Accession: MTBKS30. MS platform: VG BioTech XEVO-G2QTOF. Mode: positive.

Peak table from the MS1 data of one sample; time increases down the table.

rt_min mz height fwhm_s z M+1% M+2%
12.36 146.977 4.2e2 1 - - -
12.36 289.140 4.0e2 1 - - -
12.37 200.123 3.2e2 1 - - -
12.37 236.965 4.3e2 1 - - -
12.37 335.199 3.9e2 1 - - -
12.37 236.961 5.5e2 2 - - -
12.37 200.167 3.1e2 4 - - -
12.38 289.145 3.8e2 1 - - -
12.39 153.141 6.6e2 1 - - -
12.39 184.133 6.6e2 5 - - -
12.39 136.023 3.3e2 1 - - -
12.39 100.076 3.6e2 1 - - -
12.39 202.181 3.1e2 2 - - -
12.40 200.128 7.1e2 17 - - -
12.40 200.163 4.6e2 1 - - -
12.40 245.115 7.1e2 2 - - -
12.40 236.146 4.6e2 1 - - -
12.41 234.964 6.3e2 9 - - -
12.41 349.176 4.2e2 1 - - -
12.41 289.142 6.1e2 2 - - -
12.41 143.125 8.5e2 13 - - -
12.42 187.128 3.5e2 2 - - -
12.42 111.020 3.2e2 1 - - -
12.42 367.188 4.7e2 4 - - -
12.42 235.181 3.6e2 1 - - -
12.43 236.964 6.1e2 2 - - -
12.43 200.163 3.3e2 1 - - -
12.44 245.115 6.4e2 1 - - -
12.44 236.143 6.4e2 5 - - -
12.44 143.123 5.6e2 1 - - -
12.44 351.193 4.4e2 8 - - -
12.44 158.117 4.0e2 2 - - -
12.44 236.140 5.3e2 1 - - -
12.44 254.153 4.6e2 1 - - -
12.45 354.411 3.3e2 2 - - -
12.45 569.361 5.0e2 2 - - -
12.46 558.099 7.2e2 4 - - -
12.46 559.095 6.7e2 5 - - -
12.46 289.142 5.0e2 2 - - -
12.46 234.963 7.4e2 7 - - -
12.48 536.164 5.7e2 3 - - -
12.48 354.408 3.2e2 3 - - -
12.49 236.962 6.8e2 6 - - -
12.49 365.175 4.1e2 3 - - -
12.49 335.198 4.8e2 3 - - -
12.49 536.173 3.4e2 1 - - -
12.49 158.120 3.3e2 1 - - -
12.49 558.088 4.2e2 2 - - -
12.50 236.144 4.5e2 4 - - -
12.50 349.178 5.0e2 4 - - -
12.50 240.160 3.2e2 2 - - -
12.51 367.192 4.2e2 3 - - -
12.51 187.123 3.2e2 1 - - -
12.51 335.194 4.4e2 2 - - -
12.52 200.165 3.8e2 2 - - -
12.52 236.965 4.9e2 2 - - -
12.52 559.087 4.6e2 1 - - -
12.52 335.204 3.4e2 0 - - -
12.53 184.132 7.0e2 7 - - -
12.53 254.154 3.9e2 2 - - -
12.53 245.112 4.8e2 1 - - -
12.54 187.128 3.3e2 2 - - -
12.54 189.959 4.0e2 1 - - -
12.54 226.181 3.1e2 3 - - -
12.54 200.128 6.8e2 7 - - -
12.55 171.148 5.1e2 2 - - -
12.55 236.964 5.3e2 2 - - -
12.55 559.089 3.2e2 1 1 47 -
12.55 289.142 4.8e2 5 - - -
12.55 351.194 4.2e2 2 - - -
12.55 245.116 7.2e2 5 - - -
12.55 559.104 3.3e2 1 1 36 -
12.56 536.171 3.3e2 2 - - -
12.56 349.176 6.6e2 3 - - -
12.56 171.151 5.1e2 1 - - -
12.57 170.094 3.4e2 0 - - -
12.57 184.135 6.3e2 1 - - -
12.57 200.165 5.7e2 2 - - -
12.57 557.110 3.2e2 1 - - -
12.58 236.962 7.0e2 3 - - -
12.58 254.158 6.7e2 2 - - -
12.58 171.149 4.6e2 3 - - -
12.58 335.196 3.7e2 3 - - -
12.58 363.155 3.1e2 2 - - -
12.59 236.143 5.1e2 1 - - -
12.59 202.182 4.8e2 2 - - -
12.59 365.174 3.3e2 1 - - -
12.59 200.163 5.6e2 2 - - -
12.60 225.163 5.3e2 1 - - -
12.60 171.146 3.4e2 1 - - -
12.60 234.963 6.2e2 6 - - -
12.60 289.148 4.9e2 1 - - -
12.60 349.176 4.1e2 1 - - -
12.61 200.127 6.3e2 3 - - -
12.61 236.145 5.1e2 1 - - -
12.61 130.159 8.3e2 2 - - -
12.61 254.157 4.4e2 2 - - -
12.62 202.180 4.9e2 2 - - -
12.62 335.200 4.3e2 3 - - -
12.62 289.142 4.1e2 1 1 19 -
12.62 349.182 3.7e2 2 - - -
12.63 200.165 4.9e2 1 - - -
12.63 351.196 3.4e2 2 - - -
12.63 254.155 5.2e2 3 - - -
12.63 245.121 5.1e2 1 - - -
12.63 234.965 6.8e2 3 - - -
12.63 289.140 3.6e2 1 - - -
12.64 200.131 5.9e2 1 - - -
12.64 351.192 3.5e2 1 - - -
12.64 245.112 4.6e2 1 - - -
12.64 143.131 4.6e2 1 - - -
12.64 236.957 3.2e2 1 - - -
12.65 158.121 3.7e2 1 1 17 -
12.65 367.190 4.2e2 1 - - -
12.65 236.140 4.2e2 1 - - -
12.66 335.198 3.8e2 1 - - -
12.66 202.180 4.2e2 2 - - -
12.66 289.146 3.3e2 1 - - -
12.67 171.148 5.2e2 3 - - -
12.67 200.128 7.2e2 4 - - -
12.67 70.066 3.3e2 2 - - -
12.67 245.114 6.1e2 1 - - -
12.67 365.170 3.9e2 1 - - -
12.67 236.140 3.5e2 1 - - -
12.69 381.172 3.2e2 0 - - -
12.69 236.144 4.9e2 4 - - -
12.69 236.964 6.1e2 7 - - -
12.70 245.116 6.1e2 2 - - -
12.70 184.133 6.6e2 4 - - -
12.70 225.170 5.2e2 1 - - -
12.71 234.965 4.3e2 1 - - -
12.71 254.153 3.6e2 1 - - -
12.71 146.980 6.3e2 2 - - -
12.71 234.963 6.0e2 6 - - -
12.71 335.196 4.1e2 3 - - -
12.71 225.165 4.8e2 1 - - -
12.72 171.148 5.5e2 2 - - -
12.72 335.201 4.8e2 2 - - -
12.72 289.141 5.1e2 6 - - -
12.73 349.178 5.1e2 3 - - -
12.73 129.110 3.6e2 2 - - -
12.73 200.130 4.3e2 1 - - -
12.74 335.196 3.4e2 1 - - -
12.74 70.065 3.7e2 1 - - -
12.74 236.963 7.1e2 4 - - -
12.74 234.968 4.6e2 1 - - -
12.76 171.149 4.4e2 2 - - -
12.76 129.113 3.2e2 1 - - -
12.76 245.110 3.5e2 1 - - -
12.76 225.168 3.3e2 2 - - -
12.77 146.983 4.7e2 1 - - -
12.77 487.225 6.6e2 2 - - -
12.77 169.047 3.6e2 1 - - -
12.77 286.908 6.1e2 1 - - -
12.77 243.885 5.2e2 1 - - -
12.77 285.910 4.7e2 1 - - -
12.77 391.044 4.2e2 1 - - -
12.77 249.123 3.6e2 1 - - -
12.77 438.050 8.1e2 1 - - -
12.77 186.112 4.6e2 1 - - -
12.77 132.101 4.2e2 1 - - -
12.77 409.177 4.1e2 1 - - -
12.77 275.993 4.0e2 1 - - -
12.77 425.162 3.3e2 1 - - -
12.77 648.216 3.1e2 1 - - -
12.78 182.021 8.2e2 1 - - -
12.78 147.075 8.1e2 2 - - -
12.78 99.969 7.5e2 1 - - -
12.78 114.016 7.3e2 1 - - -
12.78 94.546 7.0e2 0 - - -
12.78 268.946 6.3e2 1 - - -
12.78 118.085 5.4e2 0 - - -
12.78 441.115 5.3e2 1 - - -
12.78 116.070 5.3e2 1 - - -
12.78 92.503 5.0e2 1 - - -
12.78 471.236 4.8e2 1 - - -
12.78 351.068 4.7e2 1 - - -
12.78 158.079 4.3e2 0 - - -
12.78 186.016 3.9e2 1 - - -
12.78 91.009 3.8e2 1 - - -
12.78 259.933 3.5e2 1 - - -
12.78 335.075 3.3e2 0 - - -
12.78 104.072 3.3e2 1 - - -
12.78 225.197 8.6e2 2 - - -
12.78 138.054 5.9e2 1 - - -
12.78 487.218 5.9e2 1 - - -
12.78 337.092 4.9e2 1 - - -
12.78 244.021 4.1e2 2 - - -
12.78 201.018 4.7e2 1 - - -
12.78 249.040 4.0e2 1 - - -
12.78 85.027 3.5e2 1 - - -
12.78 179.997 5.7e2 1 - - -
12.78 290.058 5.2e2 0 - - -
12.78 127.038 8.5e2 1 - - -
12.78 137.963 7.3e2 1 - - -
12.78 399.045 6.9e2 1 - - -
12.78 145.049 6.4e2 1 - - -
12.78 449.106 4.5e2 1 - - -
12.78 176.968 4.4e2 1 - - -
12.79 183.962 6.5e2 1 - - -
